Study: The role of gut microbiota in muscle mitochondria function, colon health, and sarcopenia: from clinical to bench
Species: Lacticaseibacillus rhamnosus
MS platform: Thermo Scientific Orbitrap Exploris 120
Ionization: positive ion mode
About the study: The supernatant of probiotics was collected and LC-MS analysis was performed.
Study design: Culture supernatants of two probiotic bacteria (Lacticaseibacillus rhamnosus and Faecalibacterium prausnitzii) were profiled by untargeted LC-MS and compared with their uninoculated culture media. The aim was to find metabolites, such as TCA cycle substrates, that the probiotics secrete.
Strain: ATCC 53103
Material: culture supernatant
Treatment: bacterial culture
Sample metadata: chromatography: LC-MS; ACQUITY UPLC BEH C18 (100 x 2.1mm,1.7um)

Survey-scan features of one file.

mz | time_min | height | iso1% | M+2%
819.7 | 4.69 | 1.6e6 | - | -
564.3 | 4.69 | 1.3e6 | - | -
1104.0 | 4.69 | 1.1e6 | - | -
1103.5 | 4.69 | 9.5e5 | 95 | -
564.8 | 4.69 | 7.1e5 | - | -
729.4 | 4.69 | 5.3e5 | - | -
584.8 | 4.69 | 5.3e5 | - | -
597.8 | 4.69 | 4.9e5 | - | -
1058.9 | 4.69 | 4.7e5 | 52 | -
880.4 | 4.70 | 6.4e6 | 47 | -
880.9 | 4.70 | 5.4e6 | 25 | -
748.9 | 4.70 | 1.1e6 | - | -
961.4 | 4.70 | 8.3e5 | - | -
1032.5 | 4.70 | 5.7e5 | 34 | -
365.2 | 4.70 | 5.7e5 | - | -
823.4 | 4.71 | 4.1e6 | 39 | -
823.9 | 4.71 | 3.1e6 | 19 | -
561.8 | 4.71 | 2.8e6 | 20 | -
562.3 | 4.71 | 1.9e6 | - | -
853.4 | 4.71 | 1.2e6 | - | -
852.9 | 4.71 | 1.2e6 | 49 | -
569.3 | 4.71 | 1.1e6 | - | -
568.9 | 4.71 | 9.9e5 | - | -
517.3 | 4.71 | 9.2e5 | - | -
961.9 | 4.71 | 8.7e5 | 26 | -
549.2 | 4.71 | 8.6e5 | - | -
549.6 | 4.71 | 8.5e5 | - | -
473.7 | 4.71 | 8.0e5 | - | -
749.4 | 4.71 | 5.3e5 | - | -
537.3 | 4.71 | 5.3e5 | - | -
725.3 | 4.71 | 5.1e5 | - | -
724.7 | 4.71 | 4.9e5 | - | -
813.4 | 4.71 | 4.9e5 | - | -
1032.0 | 4.71 | 4.7e5 | 59 | -
730.3 | 4.72 | 7.8e6 | 8 | -
730.0 | 4.72 | 6.9e6 | - | -
730.7 | 4.72 | 4.5e6 | - | -
464.7 | 4.72 | 1.5e6 | - | -
1095.0 | 4.72 | 1.2e6 | 24 | -
1094.5 | 4.72 | 1.2e6 | 56 | -
679.8 | 4.72 | 9.7e5 | 41 | -
465.2 | 4.72 | 7.8e5 | - | -
514.7 | 4.72 | 6.5e5 | - | -
680.3 | 4.72 | 6.0e5 | 39 | -
133.1 | 4.74 | 2.0e6 | - | -
784.4 | 4.74 | 1.9e6 | 19 | -
784.0 | 4.74 | 1.5e6 | 42 | -
671.3 | 4.74 | 1.4e6 | 13 | -
784.7 | 4.74 | 9.9e5 | 49 | -
340.2 | 4.74 | 9.1e5 | - | -
843.4 | 4.74 | 5.2e5 | - | -
666.8 | 4.75 | 3.8e6 | - | -
670.8 | 4.75 | 2.0e6 | 33 | -
504.2 | 4.75 | 1.9e6 | 16 | -
504.7 | 4.75 | 9.3e5 | - | -
291.2 | 4.75 | 8.6e5 | - | -
869.4 | 4.75 | 8.2e5 | - | -
868.9 | 4.75 | 6.8e5 | 67 | -
795.8 | 4.75 | 5.5e5 | 48 | -
546.8 | 4.75 | 5.4e5 | - | -
273.1 | 4.75 | 5.3e5 | - | -
942.4 | 4.75 | 5.0e5 | - | -
796.3 | 4.75 | 5.0e5 | - | -
747.9 | 4.76 | 3.0e6 | - | -
748.4 | 4.76 | 2.5e6 | - | -
369.7 | 4.76 | 9.3e5 | - | -
546.3 | 4.76 | 9.1e5 | 29 | -
786.4 | 4.76 | 7.4e5 | 45 | -
838.4 | 4.76 | 5.8e5 | 44 | -
786.9 | 4.76 | 5.2e5 | - | -
331.1 | 4.76 | 5.1e5 | - | -
559.3 | 4.76 | 5.0e5 | - | -
754.7 | 4.76 | 4.7e5 | - | -
638.3 | 4.77 | 1.8e6 | 41 | -
652.6 | 4.77 | 1.6e6 | - | -
709.4 | 4.77 | 1.4e6 | - | -
427.7 | 4.77 | 1.3e6 | - | -
74.1 | 4.77 | 1.3e6 | - | -
653.0 | 4.77 | 1.3e6 | - | -
674.8 | 4.77 | 1.3e6 | - | -
638.8 | 4.77 | 1.3e6 | - | -
442.7 | 4.77 | 1.2e6 | - | -
677.8 | 4.77 | 1.2e6 | 38 | -
709.9 | 4.77 | 1.1e6 | - | -
515.3 | 4.77 | 1.1e6 | 23 | -
675.3 | 4.77 | 1.0e6 | - | -
759.7 | 4.77 | 1.0e6 | - | -
653.3 | 4.77 | 9.8e5 | - | -
738.4 | 4.77 | 9.7e5 | 35 | -
1062.5 | 4.77 | 9.4e5 | - | -
760.0 | 4.77 | 8.7e5 | - | -
760.4 | 4.77 | 7.7e5 | 44 | -
678.3 | 4.77 | 7.5e5 | - | -
517.8 | 4.77 | 7.3e5 | - | -
443.2 | 4.77 | 6.8e5 | - | -
515.8 | 4.77 | 6.5e5 | - | -
954.4 | 4.77 | 6.4e5 | - | -
428.2 | 4.77 | 6.0e5 | - | -
559.6 | 4.77 | 5.7e5 | - | -
838.9 | 4.77 | 5.3e5 | - | -
1062.8 | 4.77 | 5.1e5 | - | -
790.4 | 4.77 | 5.1e5 | - | -
954.9 | 4.77 | 5.0e5 | - | -
896.9 | 4.78 | 1.2e6 | - | -
543.6 | 4.78 | 1.0e6 | - | -
872.8 | 4.78 | 8.5e5 | - | -
508.2 | 4.78 | 7.6e5 | - | -
865.4 | 4.78 | 6.6e5 | - | -
962.4 | 4.78 | 5.1e5 | - | -
713.9 | 4.79 | 2.0e6 | 34 | -
896.4 | 4.79 | 1.7e6 | 43 | -
163.1 | 4.79 | 1.4e6 | - | -
714.4 | 4.79 | 1.2e6 | - | -
535.3 | 4.79 | 9.3e5 | - | -
582.6 | 4.79 | 8.1e5 | - | -
873.4 | 4.79 | 7.7e5 | 22 | -
582.2 | 4.79 | 7.2e5 | - | -
116.1 | 4.80 | 2.9e6 | - | -
806.1 | 4.80 | 1.3e6 | - | -
805.7 | 4.80 | 1.0e6 | 40 | -
806.4 | 4.80 | 8.6e5 | - | -
605.1 | 4.80 | 7.8e5 | - | -
566.9 | 4.80 | 5.3e5 | - | -
594.6 | 4.80 | 4.9e5 | - | -
535.8 | 4.80 | 4.6e5 | - | -
158.1 | 4.81 | 3.7e6 | - | -
224.1 | 4.81 | 1.7e6 | - | -
523.3 | 4.81 | 1.5e6 | 22 | -
157.1 | 4.81 | 1.4e6 | - | -
904.4 | 4.81 | 1.1e6 | - | -
904.9 | 4.81 | 1.0e6 | - | -
604.8 | 4.81 | 8.9e5 | - | -
254.1 | 4.81 | 8.2e5 | - | -
604.6 | 4.81 | 6.5e5 | - | -
371.2 | 4.81 | 6.2e5 | - | -
409.1 | 4.81 | 5.7e5 | - | -
697.4 | 4.81 | 5.4e5 | - | -
112.1 | 4.81 | 5.3e5 | - | -
349.2 | 4.82 | 5.7e6 | 12 | -
811.4 | 4.82 | 2.4e6 | 14 | -
811.1 | 4.82 | 2.4e6 | 31 | -
811.7 | 4.82 | 2.0e6 | - | -
608.8 | 4.82 | 1.6e6 | - | -
608.6 | 4.82 | 1.3e6 | 33 | -
816.4 | 4.82 | 1.2e6 | 37 | -
609.1 | 4.82 | 1.1e6 | - | -
197.1 | 4.82 | 1.0e6 | - | -
817.1 | 4.82 | 8.4e5 | - | -
621.3 | 4.82 | 5.1e5 | - | -
292.2 | 4.82 | 4.9e5 | - | -
816.7 | 4.84 | 1.5e6 | - | -
612.8 | 4.84 | 1.5e6 | - | -
998.0 | 4.84 | 8.6e5 | - | -
612.6 | 4.84 | 8.2e5 | - | -
613.1 | 4.84 | 7.5e5 | - | -
550.3 | 4.84 | 6.6e5 | - | -
435.7 | 4.84 | 5.9e5 | - | -
613.3 | 4.84 | 5.7e5 | - | -
245.1 | 4.84 | 4.7e5 | - | -
612.3 | 4.85 | 7.9e5 | - | -
447.9 | 4.86 | 1.2e6 | - | -
239.1 | 4.86 | 7.7e5 | 21 | -
448.2 | 4.86 | 6.4e5 | - | -
252.1 | 4.87 | 2.7e6 | 12 | -
328.2 | 4.87 | 9.5e5 | - | -
870.7 | 4.87 | 7.0e5 | - | -
870.4 | 4.87 | 5.0e5 | - | -
556.6 | 4.87 | 4.7e5 | - | -
84.1 | 4.88 | 3.6e6 | 5 | -
462.6 | 4.88 | 5.7e5 | - | -
335.1 | 4.88 | 5.1e5 | - | -
344.2 | 4.89 | 3.1e6 | - | -
314.2 | 4.89 | 1.3e6 | - | -
129.1 | 4.89 | 1.3e6 | - | -
467.9 | 4.89 | 1.2e6 | - | -
468.2 | 4.89 | 7.3e5 | - | -
363.2 | 4.89 | 6.2e5 | - | -
169.1 | 4.89 | 4.8e5 | - | -
726.8 | 4.89 | 4.7e5 | - | -
409.5 | 4.90 | 1.1e6 | - | -
374.2 | 4.90 | 1.0e6 | - | -
409.9 | 4.91 | 6.7e5 | - | -
497.6 | 4.92 | 1.4e6 | - | -
497.9 | 4.92 | 1.0e6 | - | -
399.2 | 4.92 | 1.0e6 | - | -
834.4 | 4.94 | 2.7e6 | - | -
830.6 | 4.94 | 1.6e6 | 40 | -
830.9 | 4.94 | 1.6e6 | - | -
165.6 | 4.94 | 1.4e6 | - | -
831.1 | 4.94 | 1.2e6 | - | -
830.4 | 4.94 | 1.1e6 | 59 | -
1112.5 | 4.94 | 5.4e5 | - | -
834.6 | 4.95 | 4.7e6 | - | -
838.6 | 4.95 | 4.3e6 | 16 | 10
838.9 | 4.95 | 3.9e6 | 14 | -
834.9 | 4.95 | 3.8e6 | - | -
839.1 | 4.95 | 2.7e6 | 16 | -
835.1 | 4.95 | 2.5e6 | - | -
838.4 | 4.95 | 2.4e6 | 59 | 23
302.2 | 4.95 | 9.5e5 | - | -
377.2 | 4.95 | 7.6e5 | 19 | -
875.1 | 4.95 | 5.5e5 | - | -
844.4 | 4.95 | 5.1e5 | - | -
332.2 | 4.95 | 5.1e5 | - | -
875.4 | 4.95 | 4.6e5 | - | -
879.1 | 4.96 | 6.4e5 | - | -
891.7 | 4.96 | 5.2e5 | 60 | -
379.2 | 4.97 | 1.3e6 | 18 | -
194.1 | 4.98 | 5.9e5 | - | -
161.1 | 5.00 | 1.8e6 | - | -
256.2 | 5.00 | 1.7e6 | - | -
511.3 | 5.00 | 1.4e6 | 30 | -
377.7 | 5.00 | 5.1e5 | - | -
556.3 | 5.03 | 7.1e5 | 24 | -
414.2 | 5.03 | 5.9e5 | - | -
199.6 | 5.03 | 5.8e5 | - | -
341.2 | 5.03 | 5.2e5 | - | -
270.2 | 5.03 | 5.0e5 | - | -
207.6 | 5.04 | 7.7e5 | - | -
187.1 | 5.04 | 4.7e5 | - | -
246.2 | 5.05 | 2.4e6 | - | -
524.8 | 5.05 | 4.8e5 | 51 | 29
356.7 | 5.06 | 5.1e6 | - | -
517.8 | 5.06 | 6.6e5 | 22 | -
179.1 | 5.08 | 1.1e6 | - | -
577.8 | 5.08 | 9.0e5 | 25 | -
578.3 | 5.08 | 5.0e5 | - | -
277.7 | 5.09 | 1.1e6 | - | -
689.3 | 5.09 | 5.2e5 | 37 | -
437.3 | 5.09 | 5.1e5 | - | -
285.2 | 5.09 | 4.7e5 | - | -
393.2 | 5.10 | 6.2e5 | - | -
229.1 | 5.10 | 5.4e5 | - | -
830.1 | 5.10 | 4.9e5 | 36 | -
264.2 | 5.10 | 4.9e5 | 12 | -
398.7 | 5.11 | 3.4e6 | - | -
118.1 | 5.13 | 2.3e6 | - | -
437.7 | 5.13 | 5.9e5 | - | -
157.1 | 5.13 | 4.7e5 | - | -
369.2 | 5.14 | 1.6e6 | 20 | -
318.1 | 5.14 | 7.2e5 | - | -
338.2 | 5.15 | 7.1e5 | - | -
249.2 | 5.15 | 5.3e5 | - | -
294.2 | 5.16 | 3.7e6 | - | -
276.1 | 5.16 | 1.6e6 | - | -
280.1 | 5.16 | 1.6e6 | 13 | 30
286.2 | 5.16 | 9.4e5 | 11 | -
233.1 | 5.16 | 8.8e5 | - | -
247.1 | 5.16 | 6.8e5 | - | -
825.7 | 5.16 | 4.9e5 | 23 | -
313.2 | 5.17 | 1.5e6 | - | -
234.1 | 5.17 | 1.4e6 | - | -
496.8 | 5.17 | 1.3e6 | 15 | -
157.6 | 5.17 | 8.3e5 | - | -
497.3 | 5.18 | 6.2e5 | - | -
188.2 | 5.18 | 5.0e5 | - | -
235.1 | 5.20 | 1.8e6 | 9 | -
262.1 | 5.20 | 7.7e5 | 17 | -
328.1 | 5.22 | 1.1e6 | - | -
156.1 | 5.22 | 1.1e6 | - | -
